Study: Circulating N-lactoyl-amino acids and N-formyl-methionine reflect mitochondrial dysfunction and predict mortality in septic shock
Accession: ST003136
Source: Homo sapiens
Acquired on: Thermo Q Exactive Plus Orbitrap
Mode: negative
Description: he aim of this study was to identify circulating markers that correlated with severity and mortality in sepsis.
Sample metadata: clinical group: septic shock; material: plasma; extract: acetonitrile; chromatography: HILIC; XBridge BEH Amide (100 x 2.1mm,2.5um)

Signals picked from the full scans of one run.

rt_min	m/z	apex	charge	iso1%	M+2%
4.27	102.064	6.1e4	-	-	-
4.27	226.075	5.4e4	-	-	-
4.27	74.033	5.3e4	-	-	-
4.29	91.051	6.9e5	-	-	-
4.29	75.009	6.0e5	-	-	-
4.29	879.866	3.7e5	1	20	-
4.29	126.902	2.0e5	-	-	-
4.29	92.877	1.9e5	-	-	-
4.29	818.853	1.8e5	-	-	-
4.29	86.320	1.7e5	-	-	-
4.29	210.089	1.3e5	-	-	-
4.29	906.905	1.2e5	-	-	-
4.29	821.852	7.8e4	-	-	-
4.29	171.103	6.7e4	-	-	-
4.29	858.854	6.6e4	-	-	-
4.29	93.097	6.6e4	-	-	-
4.29	119.045	4.3e4	-	-	-
4.29	156.998	4.0e4	-	-	-
4.29	193.964	3.9e4	-	-	-
4.29	92.989	3.5e4	-	-	-
4.31	294.113	2.2e5	-	-	-
4.31	541.266	1.7e5	-	-	-
4.31	216.088	8.8e4	-	-	-
4.31	149.045	5.4e4	-	-	-
4.31	860.866	5.0e4	-	-	-
4.31	103.015	4.8e4	-	-	-
4.31	90.317	4.4e4	-	-	-
4.33	574.092	2.1e5	-	-	-
4.33	153.030	1.1e5	-	-	-
4.33	362.084	7.2e4	-	-	-
4.33	131.071	4.5e4	-	-	-
4.33	840.848	3.4e4	-	-	-
4.33	227.129	2.4e4	-	-	-
4.35	350.039	8.3e4	-	-	-
4.35	212.002	8.0e4	-	-	-
4.35	527.214	7.1e4	-	-	-
4.35	124.023	5.7e4	-	-	-
4.35	327.024	5.7e4	-	-	-
4.35	168.012	4.1e4	-	-	-
4.35	134.047	3.5e4	-	-	-
